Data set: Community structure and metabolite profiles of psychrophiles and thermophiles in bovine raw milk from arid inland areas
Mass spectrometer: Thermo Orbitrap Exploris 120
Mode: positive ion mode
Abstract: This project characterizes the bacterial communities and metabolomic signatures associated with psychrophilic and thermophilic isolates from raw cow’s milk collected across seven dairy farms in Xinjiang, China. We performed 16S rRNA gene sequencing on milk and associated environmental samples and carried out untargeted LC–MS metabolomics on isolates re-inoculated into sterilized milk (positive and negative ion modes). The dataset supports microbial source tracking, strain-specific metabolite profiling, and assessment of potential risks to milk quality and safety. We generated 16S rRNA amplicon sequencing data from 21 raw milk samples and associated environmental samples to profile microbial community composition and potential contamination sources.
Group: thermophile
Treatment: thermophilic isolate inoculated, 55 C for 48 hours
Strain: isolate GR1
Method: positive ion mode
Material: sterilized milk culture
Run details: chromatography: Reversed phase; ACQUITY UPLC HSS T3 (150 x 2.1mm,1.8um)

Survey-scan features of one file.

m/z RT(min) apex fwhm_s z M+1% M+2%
130.0502 3.25 1.2e5 16 - - -
115.9644 3.26 9.1e4 4 - - -
111.0205 3.28 2.8e5 3 - - -
202.1807 3.30 2.1e5 6 1 12 -
115.9643 3.30 8.3e4 4 - - -
180.0660 3.30 4.7e4 8 - - -
202.0481 3.31 7.8e4 5 - - -
163.0394 3.32 1.8e5 5 - - -
192.1388 3.34 6.9e4 22 - - -
114.9674 3.35 4.5e4 49 - - -
117.9350 3.35 4.7e4 41 - - -
132.1022 3.36 2.0e5 70 - - -
271.1785 3.36 1.4e5 5 2 23 -
115.9643 3.36 9.0e4 2 - - -
327.2024 3.36 4.2e4 5 - - -
768.5381 3.36 1.5e5 4 1 46 15
344.2287 3.36 1.2e5 4 - - -
100.5101 3.37 2.3e5 10 - - -
302.1971 3.37 4.8e4 4 - - -
193.1389 3.37 4.9e4 3 - - -
113.0963 3.38 9.6e4 5 - - -
280.8582 3.38 7.6e4 3 3 54 -
258.1708 3.38 3.9e4 1 - - -
300.1996 3.39 2.3e5 8 2 27 -
102.0340 3.39 1.0e5 17 - - -
315.2048 3.39 2.7e5 4 2 31 -
252.1601 3.39 6.9e4 28 - - -
629.4024 3.39 5.9e4 4 1 56 -
310.3744 3.39 3.9e4 11 - - -
130.0082 3.40 1.2e5 52 - - -
208.1337 3.40 7.6e4 39 - - -
115.9643 3.41 8.7e4 2 - - -
227.5002 3.42 2.1e5 2 3 41 -
340.7468 3.42 8.1e4 2 2 34 -
223.1546 3.42 2.7e5 5 1 13 -
245.1365 3.43 3.3e5 5 1 11 -
115.9643 3.43 8.3e4 2 - - -
394.1353 3.44 7.7e4 32 - - -
280.8582 3.45 2.8e5 3 3 56 -
420.7837 3.46 1.5e5 3 2 39 -
293.1917 3.47 8.5e4 4 2 39 -
376.1248 3.47 4.4e4 15 - - -
266.1828 3.48 7.0e4 2 3 38 -
112.0182 3.50 1.7e5 32 - - -
375.7678 3.50 4.9e4 4 2 59 -
868.5549 3.50 6.7e4 4 1 52 -
250.8475 3.50 5.5e4 3 - - -
405.7782 3.51 1.6e5 3 2 51 -
286.2020 3.51 1.3e5 4 - - -
261.5229 3.51 3.9e4 3 - - -
275.5143 3.51 2.8e5 3 3 42 -
270.8547 3.51 2.8e5 3 3 52 -
132.1022 3.51 1.8e5 10 - - -
412.7678 3.52 1.1e5 3 2 73 -
278.1862 3.52 1.0e5 4 2 35 -
337.2182 3.52 7.6e4 3 2 56 -
428.7993 3.52 6.7e4 3 - - -
286.5365 3.52 6.0e4 3 - - -
149.9777 3.52 4.5e4 4 - - -
100.5101 3.53 2.2e5 8 - - -
171.0995 3.53 1.5e5 5 - - -
256.1792 3.54 6.9e4 3 3 57 -
253.1798 3.54 2.3e5 9 - - -
315.2047 3.54 2.1e5 3 2 34 -
321.8932 3.54 5.8e4 5 3 78 -
337.2374 3.55 1.7e5 7 - - -
635.3683 3.55 4.6e4 2 - - -
198.1354 3.55 1.1e5 3 - - -
241.9225 3.55 5.5e4 5 - - -
272.1863 3.56 3.1e5 3 1 17 -
241.6716 3.57 9.5e4 5 - - -
456.7942 3.57 2.9e5 8 2 55 -
285.5300 3.57 4.2e4 3 - - -
504.3492 3.58 2.4e5 10 2 65 -
125.9865 3.60 1.3e5 89 - - -
253.4305 3.60 6.8e4 5 - - -
369.9074 3.60 4.6e4 9 - - -
562.3720 3.60 4.0e4 12 - - -
264.4371 3.60 1.3e5 10 - - -
305.5340 3.60 8.0e4 5 - - -
271.1968 3.61 9.4e4 2 2 27 -
277.6824 3.61 5.8e4 2 - - -
222.1494 3.61 5.9e4 11 - - -
457.7973 3.61 5.1e4 5 - - -
277.9331 3.61 4.1e4 7 - - -
371.2285 3.62 7.3e4 3 1 22 -
388.2550 3.62 2.6e5 3 - - -
322.2126 3.62 1.2e5 4 1 18 -
436.1459 3.62 1.1e5 11 - - -
527.8668 3.62 1.1e5 10 - - -
412.7860 3.62 4.8e4 4 2 55 -
264.6877 3.62 4.0e4 4 - - -
274.9423 3.63 3.0e5 9 - - -
365.9194 3.63 2.3e5 11 3 77 -
223.4880 3.63 7.8e4 6 - - -
448.2906 3.63 6.7e4 3 - - -
882.5703 3.63 3.2e5 5 - - -
275.1931 3.63 1.1e5 5 3 60 -
282.1131 3.63 5.2e4 3 - - -
352.2471 3.64 1.1e5 7 - - -
111.9686 3.64 1.1e5 59 - - -
544.3508 3.64 5.8e4 7 2 76 -
377.1464 3.64 4.5e4 4 - - -
100.5101 3.65 2.2e5 7 - - -
883.5737 3.65 1.7e5 5 1 33 -
298.8617 3.65 1.5e5 4 3 61 -
447.7888 3.65 1.1e5 3 - - -
128.9511 3.65 8.9e4 68 - - -
115.9643 3.65 8.6e4 32 - - -
319.8750 3.65 7.5e4 8 - - -
548.3754 3.65 2.4e5 11 1 24 -
576.3704 3.65 9.6e4 8 - - -
635.3682 3.65 9.3e4 3 1 40 39
384.9173 3.65 8.5e4 5 3 46 -
478.8073 3.65 7.4e4 8 2 56 -
274.1876 3.65 4.6e4 4 - - -
289.1904 3.66 6.8e4 7 - - -
366.5883 3.66 6.3e4 9 3 42 -
169.9779 3.66 6.2e4 103 - - -
208.8125 3.66 4.8e4 3 3 50 -
275.4437 3.66 4.5e4 6 - - -
193.1388 3.66 4.4e4 3 - - -
293.6933 3.66 4.1e4 2 - - -
288.9398 3.66 1.4e5 8 2 19 -
319.5406 3.66 1.3e5 8 - - -
548.8771 3.67 1.6e5 9 2 35 -
576.8722 3.67 6.4e4 9 - - -
299.9463 3.67 1.4e5 8 - - -
384.5828 3.67 1.1e5 7 - - -
293.1915 3.67 1.1e5 2 - - -
598.3836 3.67 9.9e4 9 2 69 -
338.2042 3.67 5.5e4 3 3 74 -
506.8023 3.67 4.2e4 3 2 62 -
288.6889 3.68 2.2e5 6 - - -
299.6955 3.68 1.9e5 9 - - -
399.2582 3.68 1.2e5 6 3 71 -
285.6979 3.68 5.2e4 7 - - -
281.9407 3.68 4.8e4 9 - - -
310.7023 3.68 4.7e4 2 - - -
274.6914 3.68 3.7e5 10 - - -
215.1258 3.68 3.4e5 9 1 11 -
463.8021 3.68 3.1e5 4 2 63 -
555.3651 3.68 1.2e5 2 1 33 -
193.1438 3.68 8.2e4 5 - - -
926.5968 3.68 4.5e4 3 1 71 -
337.2181 3.69 9.1e4 2 2 39 -
360.2390 3.69 2.5e5 3 1 23 -
374.9137 3.70 1.2e5 7 - - -
342.1708 3.70 5.5e4 3 - - -
318.8689 3.70 5.4e4 4 - - -
169.0764 3.70 4.8e4 3 - - -
223.1545 3.71 1.6e5 6 - - -
245.1365 3.71 6.5e4 6 - - -
328.2005 3.71 2.4e5 3 3 57 -
375.2489 3.71 7.0e4 6 - - -
186.1492 3.71 5.5e4 3 - - -
284.2074 3.71 3.9e4 6 - - -
267.1809 3.72 2.3e5 3 1 17 -
491.7972 3.72 1.3e5 3 2 60 -
289.1629 3.72 1.2e5 4 1 15 -
248.2226 3.72 1.0e5 3 - - -
281.6886 3.72 9.9e4 7 - - -
446.2397 3.72 9.6e4 3 1 31 -
292.9452 3.72 6.8e4 11 - - -
643.4178 3.73 9.5e4 3 1 38 -
365.2128 3.73 7.1e4 4 - - -
689.3116 3.73 4.1e4 2 - - -
281.1863 3.73 2.8e5 7 - - -
358.2233 3.73 5.2e4 3 - - -
336.2100 3.73 4.3e4 4 - - -
281.4371 3.73 2.5e5 5 - - -
561.3654 3.73 6.2e4 7 2 77 -
238.6626 3.73 5.3e4 9 - - -
432.2814 3.74 3.1e5 3 1 21 -
374.5793 3.74 1.8e5 7 - - -
324.2127 3.74 5.8e4 2 - - -
130.1593 3.74 1.9e5 8 - - -
415.2551 3.74 5.4e4 4 - - -
112.0182 3.75 2.1e5 17 - - -
389.5893 3.76 3.0e5 11 3 43 -
603.3424 3.77 2.2e5 2 1 30 33
350.2077 3.77 3.4e5 3 2 40 -
130.1593 3.77 1.7e5 9 - - -
356.2077 3.77 1.1e5 2 2 56 -
699.4078 3.77 8.2e4 3 1 38 -
378.5794 3.77 4.2e4 3 - - -
711.4076 3.78 7.3e4 3 1 58 -
743.4338 3.78 7.7e4 3 1 46 -
291.1944 3.78 5.6e4 2 - - -
497.7972 3.78 5.0e4 3 2 54 -
372.2208 3.79 2.4e5 3 2 44 -
332.2005 3.79 1.5e5 3 3 43 -
120.0559 3.79 5.1e4 3 - - -
416.2292 3.79 3.2e5 4 1 22 -
303.4504 3.79 9.4e4 10 - - -
303.1995 3.80 1.3e5 11 2 37 -
154.0422 3.80 1.9e5 3 1 10 34
342.8760 3.81 3.1e5 5 3 63 -
100.5101 3.81 2.3e5 18 - - -
271.0609 3.81 4.6e4 5 - - -
